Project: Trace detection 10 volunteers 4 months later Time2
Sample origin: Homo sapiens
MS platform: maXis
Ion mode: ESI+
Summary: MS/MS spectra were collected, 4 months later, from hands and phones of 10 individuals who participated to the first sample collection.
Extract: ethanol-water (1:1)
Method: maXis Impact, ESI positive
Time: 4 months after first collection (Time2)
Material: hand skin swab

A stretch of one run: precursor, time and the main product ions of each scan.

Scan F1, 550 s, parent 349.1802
123.1178 6
156.1344 4
177.1527 5
223.2083 4
266.1530 4
266.9556 3
321.3045 6
324.3262 2
333.3050 4
334.2030 3
335.1387 4
336.1670 4
345.9952 3
349.1819 100

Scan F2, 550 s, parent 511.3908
92.9793 11
108.9908 12
117.0573 10
142.9376 10
144.9307 7
184.8909 10
226.9435 6
229.0531 10
232.9066 10
261.8555 7
288.0103 12
301.3023 9
362.9191 9
387.1864 7
409.1897 9
441.2023 11
441.2903 26
441.3445 12
442.3053 27
442.7421 6
442.8886 7
443.3167 11
469.3626 7
471.3391 7
473.3763 11
479.5277 8
495.4340 9
508.3415 10
509.2348 8
509.3696 21
509.4124 7
509.8495 12
511.3902 100

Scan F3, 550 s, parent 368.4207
95.0790 10
107.9626 7
184.8909 12
201.1541 11
216.9228 9
226.9525 11
252.8681 9
255.8295 6
280.2610 10
281.0879 9
281.2581 13
299.2882 4
300.9811 10
301.2091 7
302.2220 10
303.1534 8
311.1512 7
321.2512 10
324.3155 10
329.2371 16
337.2808 11
363.7233 8
365.8139 5
366.1946 3
368.4249 100

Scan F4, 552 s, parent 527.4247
182.8995 11
187.1170 6
220.9370 10
226.9530 7
255.2478 12
258.9207 10
265.9589 8
275.1575 9
314.8455 6
320.8882 9
326.2222 11
388.8605 9
390.3501 6
394.8693 7
407.3127 7
437.8779 8
455.3188 11
457.3042 8
458.2027 9
459.3195 8
488.8698 10
494.3416 6
494.8506 10
498.8743 6
510.4448 12
521.2298 6
524.3287 9
524.4062 10
524.4563 10
525.3135 6
525.4119 17
525.4662 13
527.4274 100

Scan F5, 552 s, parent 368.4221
158.9600 12
184.8804 13
185.8912 10
211.2565 18
213.8273 5
252.8655 8
254.9332 11
285.2876 15
288.2745 19
303.3759 14
350.3074 12
353.3648 7
366.1384 13
368.4253 100

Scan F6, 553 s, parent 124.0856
92.9317 9
105.9517 16
121.9594 12
124.0844 100

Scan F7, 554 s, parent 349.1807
164.1483 3
175.1458 2
184.1669 3
254.2348 1
258.1530 3
272.9470 5
304.2678 3
305.2580 2
307.2537 3
321.3200 4
321.3521 3
345.2268 2
347.1726 6
347.3156 1
349.1841 100

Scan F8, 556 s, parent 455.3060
171.0090 14
209.1908 17
249.0636 12
252.8817 23
260.8880 12
329.2384 13
385.1893 10
394.2098 12
448.2888 5
450.3011 8
451.4336 11
452.3898 13
452.5337 9
453.2492 15
453.3639 18
455.3127 100

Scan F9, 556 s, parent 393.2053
137.1324 11
147.1077 12
193.1878 12
200.9517 4
226.9654 14
248.1410 14
268.2622 10
290.2416 12
326.2119 10
391.1808 14
391.3068 35
391.3383 11
393.2081 100

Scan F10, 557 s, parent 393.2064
121.0990 17
158.9642 15
159.1078 12
185.1319 21
226.9556 13
255.2251 11
268.9659 13
348.2833 18
354.2850 19
391.2031 6
391.3173 14
393.2069 100

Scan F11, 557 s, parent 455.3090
83.0825 17
97.0649 17
114.0324 11
181.9529 11
189.1394 11
213.0069 14
216.9199 21
226.9526 11
237.2182 14
253.8661 10
261.2505 10
329.1686 10
331.1865 16
372.3214 8
407.1754 11
412.3240 12
413.2705 9
453.2733 18
453.3793 15
453.4301 16
453.5210 15
455.3109 100

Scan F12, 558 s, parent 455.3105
134.0246 22
150.1258 31
171.0088 17
183.9427 23
189.1371 30
227.1990 19
299.9091 15
320.8598 23
324.3235 28
329.1585 30
373.2368 19
385.2552 14
413.3561 22
413.9875 10
415.3209 17
419.2359 27
450.7652 13
450.9723 5
453.3083 20
453.3612 40
455.3111 100

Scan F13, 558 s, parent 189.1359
90.9792 18
149.1179 13
149.9235 10
159.1006 14
161.1153 8
165.9406 16
173.9335 6
189.1386 100

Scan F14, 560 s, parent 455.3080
145.1040 43
161.0525 44
171.0092 56
201.1381 53
315.1642 54
317.0219 50
329.1773 42
339.2298 44
375.8105 6
408.9583 45
415.3259 53
436.4143 64
450.5127 17
452.2506 39
452.5215 29
452.7755 16
453.0381 33
453.2373 42
453.3557 100

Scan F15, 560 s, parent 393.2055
155.0379 88
158.1034 83
158.9554 71
200.9716 71
226.9446 100
228.9579 76
255.9390 84
265.9693 62
307.1460 76
347.0825 79
364.2491 72
391.1577 81
391.4608 31

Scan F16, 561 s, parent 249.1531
150.1356 25
219.9207 17
247.1011 7
249.1538 100

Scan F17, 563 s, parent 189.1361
134.0941 15
147.9299 10
147.9541 13
149.1208 13
189.1395 100

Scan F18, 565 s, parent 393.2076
90.9744 12
95.0968 13
149.0184 10
158.9628 9
173.1262 3
209.1907 7
216.9220 8
226.9465 9
255.9386 9
265.9560 5
284.9427 1
311.1137 4
322.8703 7
391.1965 4
391.3343 9
393.2102 100

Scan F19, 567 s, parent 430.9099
90.9698 10
91.9787 8
136.1182 12
149.0210 9
158.9632 36
160.8934 8
164.1511 9
226.9508 100
227.9524 7
228.0252 4
228.9577 8
229.0150 2
230.1066 8
289.0462 8
294.9376 13
295.9421 6
311.2861 6
353.3544 6
362.2467 8
362.9133 7
362.9404 9
365.0699 6
387.1960 8
390.3393 6
391.1772 9
393.3689 8
411.3483 7
413.3731 8
416.2104 7
429.2800 10
429.3179 7
429.3666 9

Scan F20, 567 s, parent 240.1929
95.0852 11
137.1231 10
158.9629 14
163.1480 9
181.1600 14
182.1712 7
198.1937 9
240.1958 100

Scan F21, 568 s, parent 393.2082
90.9715 10
118.9927 11
149.1397 17
158.9600 7
197.9747 12
226.9470 9
265.9602 7
284.1868 11
331.3030 11
347.2038 6
348.3024 9
350.3297 11
358.1395 9
359.2175 7
365.3314 7
378.3176 7
391.3494 6
393.2081 100

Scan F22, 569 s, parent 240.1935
90.9733 15
111.0849 7
125.0939 14
125.1313 11
128.1075 9
137.1320 6
152.1023 24
181.1544 9
209.1067 8
240.1954 100

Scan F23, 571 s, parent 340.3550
88.0699 17
159.0406 8
216.9177 6
226.9473 10
253.0336 2
254.0287 4
269.1561 7
271.1515 8
285.6957 4
301.2137 8
322.2591 10
322.3305 6
323.1672 7
330.7133 10
338.1050 7
338.1379 10
338.3319 9
338.3685 5
340.3589 100

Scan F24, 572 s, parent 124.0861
103.9521 7
105.9521 20
107.0552 6
124.0867 100

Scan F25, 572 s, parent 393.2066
149.0260 18
174.9381 14
197.9725 17
200.9660 19
209.0327 12
219.1780 13
225.1672 11
226.9549 12
255.9231 16
258.0064 16
268.9443 18
269.2251 6
301.0414 10
323.2643 13
333.1941 17
350.0105 12
391.2010 16
391.2365 12
393.2087 100

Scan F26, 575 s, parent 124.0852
105.9550 33
107.9921 5
124.0874 100

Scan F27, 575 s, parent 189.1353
147.9685 17
149.1188 40
149.9481 3
189.1386 100

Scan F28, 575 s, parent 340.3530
89.9194 65
89.9590 14
205.0892 100
227.1755 48
251.2357 62
256.8280 6
321.3169 57
338.3359 39

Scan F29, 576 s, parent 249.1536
163.1073 15
180.9056 25
249.1571 100

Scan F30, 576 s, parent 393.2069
199.1470 20
216.9145 7
265.9622 8
327.2403 15
349.2392 14
375.1809 2
391.3220 12
393.2077 100
